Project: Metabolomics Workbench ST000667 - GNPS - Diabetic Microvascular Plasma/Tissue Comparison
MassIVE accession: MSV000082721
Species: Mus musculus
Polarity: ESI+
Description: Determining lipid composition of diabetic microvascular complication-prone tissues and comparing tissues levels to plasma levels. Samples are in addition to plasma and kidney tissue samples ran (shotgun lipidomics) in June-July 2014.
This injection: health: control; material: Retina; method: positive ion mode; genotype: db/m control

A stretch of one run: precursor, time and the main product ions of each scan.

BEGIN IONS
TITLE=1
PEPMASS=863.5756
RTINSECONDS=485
195.036 999
669.525 377
668.515 160
693.534 113
678.552 104
217.015 94
801.493 41
116.968 31
371.058 28
803.490 27
END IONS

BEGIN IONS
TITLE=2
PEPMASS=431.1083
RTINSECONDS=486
237.083 999
195.036 779
116.969 247
134.976 58
180.952 39
305.005 25
END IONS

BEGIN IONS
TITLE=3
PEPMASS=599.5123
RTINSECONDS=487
599.509 999
59.066 127
59.060 51
END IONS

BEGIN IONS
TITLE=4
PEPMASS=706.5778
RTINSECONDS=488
59.062 999
689.583 349
385.314 348
60.062 240
689.557 233
624.507 222
184.076 150
59.072 150
407.319 89
671.533 57
60.069 34
END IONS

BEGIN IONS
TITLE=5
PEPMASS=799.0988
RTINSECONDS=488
411.046 999
217.017 487
605.075 304
799.099 181
587.065 48
618.615 45
780.658 37
393.039 28
264.268 23
END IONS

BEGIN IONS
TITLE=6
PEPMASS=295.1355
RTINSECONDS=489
237.081 999
195.036 811
116.968 472
295.137 68
134.978 66
114.952 26
152.987 25
END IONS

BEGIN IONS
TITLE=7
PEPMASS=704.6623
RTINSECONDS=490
704.659 999
59.063 323
628.599 43
60.066 15
646.608 9
702.429 8
702.329 8
262.252 7
610.594 7
END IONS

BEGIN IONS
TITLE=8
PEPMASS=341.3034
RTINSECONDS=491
341.302 999
259.066 363
229.044 105
247.054 102
153.066 81
165.067 73
91.056 70
57.077 46
85.103 45
152.063 40
228.085 37
71.086 27
265.061 27
222.966 24
95.093 24
57.038 18
123.123 18
104.990 17
END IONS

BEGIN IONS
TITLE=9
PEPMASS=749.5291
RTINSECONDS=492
667.520 999
217.019 233
555.454 131
218.020 50
219.022 37
184.074 25
END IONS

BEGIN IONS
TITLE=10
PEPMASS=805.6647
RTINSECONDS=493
805.673 999
745.509 169
743.451 152
685.493 81
195.039 72
184.074 70
667.480 48
745.568 45
551.519 43
59.061 19
745.613 17
743.486 17
59.066 8
END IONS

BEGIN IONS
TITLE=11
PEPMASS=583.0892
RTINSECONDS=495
195.035 999
371.053 735
389.064 434
565.081 184
116.966 87
329.006 54
134.976 33
553.469 23
END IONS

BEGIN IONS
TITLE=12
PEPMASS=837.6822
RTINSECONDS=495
837.674 999
652.534 394
778.604 248
654.612 139
651.530 44
643.613 42
696.633 18
184.071 14
835.028 11
834.980 8
END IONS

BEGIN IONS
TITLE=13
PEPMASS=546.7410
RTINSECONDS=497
529.457 999
276.170 365
261.151 220
473.400 153
473.418 131
529.372 108
203.108 97
219.103 79
487.442 74
161.099 67
220.105 59
235.169 56
217.167 49
205.086 46
529.419 46
219.175 40
275.163 33
219.886 30
END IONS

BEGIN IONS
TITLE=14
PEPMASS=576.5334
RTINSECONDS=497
576.528 999
559.379 101
END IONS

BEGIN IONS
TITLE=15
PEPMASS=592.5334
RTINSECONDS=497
592.532 999
59.062 735
534.344 468
60.063 269
END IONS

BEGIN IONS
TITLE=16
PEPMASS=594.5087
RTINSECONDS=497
529.458 999
473.404 433
161.096 378
203.106 247
310.312 245
311.314 160
217.158 109
546.461 80
219.104 79
309.325 77
545.450 75
328.337 67
275.168 53
183.115 50
259.186 37
276.168 30
327.345 25
175.113 24
END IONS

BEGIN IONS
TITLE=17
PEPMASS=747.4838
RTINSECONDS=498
553.458 999
217.017 920
747.489 817
END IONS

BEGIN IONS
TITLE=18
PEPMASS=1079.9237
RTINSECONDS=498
1021.738 999
549.505 536
548.501 521
475.413 345
476.415 310
419.350 192
1046.751 101
420.353 98
531.473 62
532.478 61
184.073 47
1020.737 34
167.070 26
149.060 22
END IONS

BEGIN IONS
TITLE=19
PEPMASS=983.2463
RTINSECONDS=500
983.252 999
371.099 134
355.069 112
446.121 94
372.099 92
445.121 90
356.069 82
429.087 73
281.052 45
341.020 36
430.086 36
342.020 23
503.093 20
430.107 19
359.030 17
972.716 16
282.053 16
297.083 15
END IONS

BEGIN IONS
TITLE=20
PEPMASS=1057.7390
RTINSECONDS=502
1046.750 999
1057.745 114
1009.658 99
885.665 69
184.073 49
999.754 37
1047.744 29
END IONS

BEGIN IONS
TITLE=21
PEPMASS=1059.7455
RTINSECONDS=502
1048.758 999
1047.752 656
1049.761 446
1059.738 404
1046.746 292
1011.671 113
184.074 107
1050.759 102
1010.649 74
887.669 61
671.638 60
1046.787 47
886.661 44
888.678 41
886.697 41
1012.660 37
865.706 36
1010.694 34
END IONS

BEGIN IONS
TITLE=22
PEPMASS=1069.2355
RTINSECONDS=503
885.668 999
1009.660 949
1069.237 250
1010.663 175
886.670 113
863.686 75
1065.292 33
END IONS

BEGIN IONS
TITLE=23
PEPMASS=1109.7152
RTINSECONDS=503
1109.728 999
1068.734 286
759.508 228
1051.775 98
758.499 73
885.675 39
678.389 35
1051.748 33
1050.782 33
699.434 28
1009.639 26
1049.673 24
1009.683 23
758.525 20
677.387 20
700.422 19
591.323 18
915.293 18
END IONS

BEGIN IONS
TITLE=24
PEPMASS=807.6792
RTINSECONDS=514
807.671 999
645.551 321
645.621 125
184.071 98
59.064 56
747.592 51
651.536 47
747.636 34
745.477 34
149.131 8
END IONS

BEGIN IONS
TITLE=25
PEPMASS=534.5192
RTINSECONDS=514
534.516 999
516.512 285
264.266 201
439.119 77
517.361 75
294.281 57
439.136 46
282.277 37
195.035 10
149.134 9
END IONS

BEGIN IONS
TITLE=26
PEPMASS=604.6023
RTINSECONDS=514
604.597 999
264.269 407
282.276 76
587.358 41
177.132 34
59.066 30
252.280 27
217.022 25
586.585 21
252.261 13
END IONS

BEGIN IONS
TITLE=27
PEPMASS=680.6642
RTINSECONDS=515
663.448 999
680.660 768
607.386 373
551.326 239
495.266 209
59.064 114
604.604 63
575.505 58
383.318 51
407.311 40
439.200 28
383.142 22
END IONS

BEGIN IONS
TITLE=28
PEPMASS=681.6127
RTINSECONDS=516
664.454 999
681.604 563
608.389 326
552.339 158
59.063 135
496.265 133
623.381 91
495.260 64
607.384 58
576.510 57
384.315 56
408.314 52
551.322 45
679.466 45
605.608 42
383.306 38
663.450 33
575.502 31
END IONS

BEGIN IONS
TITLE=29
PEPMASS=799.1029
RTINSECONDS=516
411.045 999
217.017 503
605.071 294
799.092 225
587.055 49
393.031 26
635.584 23
END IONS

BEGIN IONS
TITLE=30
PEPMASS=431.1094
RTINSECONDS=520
237.083 999
195.036 685
116.968 196
431.109 100
134.977 31
END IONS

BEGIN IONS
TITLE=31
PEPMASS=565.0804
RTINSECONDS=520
371.054 999
195.036 247
329.006 137
565.084 78
311.001 48
116.969 34
268.949 22
295.001 21
END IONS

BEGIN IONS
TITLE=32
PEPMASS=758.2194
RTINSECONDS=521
758.218 999
281.050 131
503.107 121
429.087 94
341.016 62
415.035 54
355.069 53
299.062 29
221.085 28
326.965 15
359.027 12
147.066 12
295.104 11
149.046 9
266.998 8
207.032 8
225.041 8
741.198 7
END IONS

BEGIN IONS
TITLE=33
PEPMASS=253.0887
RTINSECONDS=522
195.037 999
116.968 741
59.064 382
253.091 117
134.979 55
88.938 34
114.952 27
152.991 24
END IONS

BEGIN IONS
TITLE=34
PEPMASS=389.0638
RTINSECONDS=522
195.036 999
116.968 322
371.054 175
389.063 62
134.978 53
152.989 24
END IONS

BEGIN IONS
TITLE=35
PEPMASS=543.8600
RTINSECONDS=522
367.193 999
543.863 658
537.404 202
537.370 125
410.375 117
191.041 46
537.418 38
125.002 37
163.011 32
270.282 27
END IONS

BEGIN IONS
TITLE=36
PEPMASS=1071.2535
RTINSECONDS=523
1011.675 999
887.684 986
1049.758 186
1048.770 168
1071.250 128
1012.688 109
888.695 85
865.699 63
1050.778 59
END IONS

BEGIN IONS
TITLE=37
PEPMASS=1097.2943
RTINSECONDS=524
913.700 999
1037.686 956
1097.289 725
1038.697 203
1074.784 149
914.701 123
891.714 73
1093.251 36
END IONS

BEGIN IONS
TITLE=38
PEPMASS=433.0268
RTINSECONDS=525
238.999 999
433.029 363
221.004 65
116.966 47
326.931 39
217.020 32
164.940 28
END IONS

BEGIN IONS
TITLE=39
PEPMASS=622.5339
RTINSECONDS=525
529.459 999
473.396 534
203.106 411
161.096 333
545.453 269
276.169 124
219.100 110
259.166 93
261.146 90
501.462 80
546.470 73
175.112 72
622.526 52
237.108 43
217.154 39
59.065 24
219.174 22
END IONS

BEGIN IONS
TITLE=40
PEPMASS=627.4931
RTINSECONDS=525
627.490 999
239.003 357
433.026 228
609.053 221
348.298 129
569.455 105
511.373 103
243.135 74
393.043 71
407.342 70
568.423 52
237.081 42
217.021 32
370.354 32
195.037 31
511.400 21
291.225 19
291.260 9
END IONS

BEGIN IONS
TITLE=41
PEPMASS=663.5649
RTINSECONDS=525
663.564 999
551.325 240
607.380 236
59.064 219
495.273 126
439.196 90
342.296 56
383.141 48
495.251 36
645.623 35
581.496 33
645.636 32
581.466 27
455.001 27
327.077 23
454.990 16
627.617 9
603.454 9
END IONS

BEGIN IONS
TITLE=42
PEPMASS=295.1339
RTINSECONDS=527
237.082 999
195.036 754
116.968 463
134.980 51
221.114 22
END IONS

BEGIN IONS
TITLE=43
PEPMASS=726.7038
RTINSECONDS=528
726.704 999
668.614 372
685.439 322
453.356 212
495.448 148
685.420 98
59.063 96
467.379 72
668.593 72
581.457 60
579.542 60
532.496 57
425.344 51
195.043 46
668.634 43
628.535 42
217.014 37
439.339 35
END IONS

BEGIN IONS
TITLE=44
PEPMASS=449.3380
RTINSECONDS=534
449.337 999
59.063 751
195.036 300
196.039 190
239.002 168
255.094 158
254.999 126
391.069 107
116.966 96
388.926 88
197.044 83
254.085 79
303.000 69
373.057 67
361.029 66
329.002 63
318.981 62
388.991 58
END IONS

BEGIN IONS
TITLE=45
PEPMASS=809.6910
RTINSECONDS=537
809.680 999
647.557 292
749.607 169
792.557 112
749.586 104
538.460 70
615.490 66
792.672 64
727.487 64
564.466 63
615.573 54
59.064 52
774.635 50
689.650 50
536.449 44
702.309 40
411.036 38
535.433 35
END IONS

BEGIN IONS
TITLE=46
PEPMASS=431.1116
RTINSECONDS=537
237.084 999
195.036 785
116.969 192
431.115 81
134.978 62
152.988 48
308.955 33
370.996 24
371.056 24
177.026 23
END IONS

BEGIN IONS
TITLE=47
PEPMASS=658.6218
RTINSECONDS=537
658.629 999
551.493 105
292.300 97
585.540 69
59.062 36
311.040 33
285.263 24
END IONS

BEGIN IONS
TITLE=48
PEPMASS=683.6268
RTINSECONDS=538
683.622 999
410.328 149
59.063 136
665.639 75
666.477 69
383.315 66
384.311 47
384.334 47
489.501 43
578.527 41
409.306 39
665.672 37
295.142 33
409.343 20
431.117 10
300.289 8
195.038 7
END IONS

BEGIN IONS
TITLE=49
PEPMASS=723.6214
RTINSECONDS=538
706.493 999
59.065 493
663.455 252
END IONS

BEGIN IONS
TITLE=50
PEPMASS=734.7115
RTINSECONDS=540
184.074 999
734.708 694
627.254 121
658.648 83
732.257 70
59.064 65
356.973 55
627.303 49
717.453 39
676.582 38
609.261 36
717.681 26
699.707 26
506.530 22
END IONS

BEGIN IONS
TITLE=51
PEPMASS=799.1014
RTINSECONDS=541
411.044 999
217.017 483
605.074 337
799.100 176
587.064 44
393.036 26
END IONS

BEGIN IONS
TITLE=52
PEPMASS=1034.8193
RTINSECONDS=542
976.769 999
1034.822 241
184.071 38
END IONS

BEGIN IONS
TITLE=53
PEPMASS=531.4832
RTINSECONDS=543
531.485 999
237.080 194
295.136 117
195.036 114
123.117 97
513.526 47
494.948 35
390.970 31
259.172 25
59.063 20
337.144 19
219.168 16
77.929 14
458.395 11
337.127 10
81.071 7
143.119 6
105.000 5
END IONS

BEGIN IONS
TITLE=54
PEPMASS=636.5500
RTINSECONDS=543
529.459 999
545.449 290
473.396 270
161.096 225
203.104 224
601.531 193
517.456 186
619.544 143
219.105 124
546.474 106
261.146 88
546.450 85
276.165 73
545.478 64
578.524 58
619.588 45
219.177 45
339.294 33
END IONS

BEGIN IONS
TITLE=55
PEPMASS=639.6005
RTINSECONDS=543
639.592 999
604.532 161
59.064 89
501.380 73
581.336 40
603.521 27
217.023 24
195.035 23
END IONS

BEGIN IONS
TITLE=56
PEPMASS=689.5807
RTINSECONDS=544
689.572 999
59.064 179
259.067 81
453.085 74
511.390 65
629.260 54
217.019 45
630.983 33
495.163 32
607.301 32
616.576 21
495.147 19
89.074 12
END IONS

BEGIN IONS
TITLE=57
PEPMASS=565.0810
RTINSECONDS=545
371.053 999
195.035 229
329.008 130
565.085 78
310.996 53
268.947 24
116.969 24
END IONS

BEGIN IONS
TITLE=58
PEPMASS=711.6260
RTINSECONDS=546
647.472 999
59.063 957
217.016 594
347.184 231
439.382 195
END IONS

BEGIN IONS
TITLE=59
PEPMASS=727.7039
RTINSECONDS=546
727.704 999
709.685 123
195.038 52
709.645 46
654.629 39
710.372 30
253.095 26
59.064 22
710.606 20
725.372 17
710.488 15
691.673 15
686.431 15
533.294 13
398.385 7
324.322 7
END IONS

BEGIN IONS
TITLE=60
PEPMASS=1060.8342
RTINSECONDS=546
1002.781 999
1060.832 220
184.075 42
END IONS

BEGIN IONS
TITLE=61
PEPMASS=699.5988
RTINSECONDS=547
699.590 999
601.508 237
579.523 150
429.302 87
601.536 41
375.296 33
370.350 32
626.603 32
59.063 31
195.039 18
85.102 18
104.997 17
120.963 14
626.564 11
357.285 8
57.070 6
END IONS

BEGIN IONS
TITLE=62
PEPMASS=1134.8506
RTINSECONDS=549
1076.798 999
1134.843 346
1052.778 30
184.074 30
993.768 26
END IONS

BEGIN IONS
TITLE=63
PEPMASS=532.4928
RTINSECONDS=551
532.491 999
123.116 70
195.034 58
495.457 36
238.085 34
515.348 31
81.072 25
338.141 15
237.083 15
515.183 13
515.397 13
495.953 13
124.123 11
237.077 10
116.971 8
435.378 8
71.090 6
255.152 6
END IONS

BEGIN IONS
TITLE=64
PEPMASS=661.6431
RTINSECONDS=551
626.613 999
661.637 790
59.064 125
346.329 54
643.612 42
360.358 37
467.262 36
644.638 32
END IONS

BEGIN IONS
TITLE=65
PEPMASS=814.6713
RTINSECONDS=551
814.672 999
629.548 364
771.503 127
763.511 119
779.541 115
495.442 96
620.576 95
197.079 80
747.492 79
745.519 75
673.513 68
745.494 44
59.062 27
341.305 25
467.361 23
763.529 22
397.293 21
551.519 19
END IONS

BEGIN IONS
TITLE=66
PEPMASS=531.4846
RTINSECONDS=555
531.485 999
237.083 105
123.117 59
195.037 51
494.940 40
295.128 25
529.783 23
337.110 23
295.146 23
217.015 16
337.207 14
337.155 12
473.172 11
471.185 11
279.081 11
143.121 10
227.174 10
337.063 9
END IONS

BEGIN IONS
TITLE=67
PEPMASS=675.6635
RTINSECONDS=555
640.624 999
360.351 585
675.662 124
658.635 36
END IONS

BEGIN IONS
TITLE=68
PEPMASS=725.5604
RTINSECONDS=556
59.063 999
531.301 327
195.031 234
665.656 225
664.647 188
627.514 109
531.392 101
466.389 94
362.285 83
217.020 64
337.030 53
195.039 41
195.047 41
708.517 39
645.304 37
586.541 35
365.254 28
END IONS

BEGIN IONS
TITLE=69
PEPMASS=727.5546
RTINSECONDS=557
253.091 999
727.560 811
533.328 585
195.038 494
686.430 290
59.062 260
533.488 244
654.624 216
640.625 214
710.518 169
710.585 169
69.050 140
116.967 114
59.073 32
END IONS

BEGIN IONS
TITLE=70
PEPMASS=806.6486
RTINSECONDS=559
702.599 999
806.643 381
343.257 222
422.328 81
184.072 70
746.613 33
149.019 24
700.351 24
END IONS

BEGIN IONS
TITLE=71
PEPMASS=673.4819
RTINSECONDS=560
638.613 999
358.334 300
640.606 172
195.049 36
119.100 28
END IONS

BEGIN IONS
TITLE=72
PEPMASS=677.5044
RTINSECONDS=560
642.634 999
641.629 619
361.353 166
360.352 97
362.357 57
640.623 27
660.647 22
END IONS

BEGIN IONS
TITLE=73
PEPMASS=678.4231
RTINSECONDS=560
642.628 999
643.629 308
361.353 122
362.356 66
360.351 59
641.624 57
660.639 21
640.614 21
END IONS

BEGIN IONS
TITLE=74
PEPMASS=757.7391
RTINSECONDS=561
697.581 999
100.113 921
338.246 513
337.238 509
532.499 329
601.525 255
355.252 220
356.254 142
195.035 105
397.290 103
625.507 97
573.554 93
83.085 59
361.356 49
697.613 34
END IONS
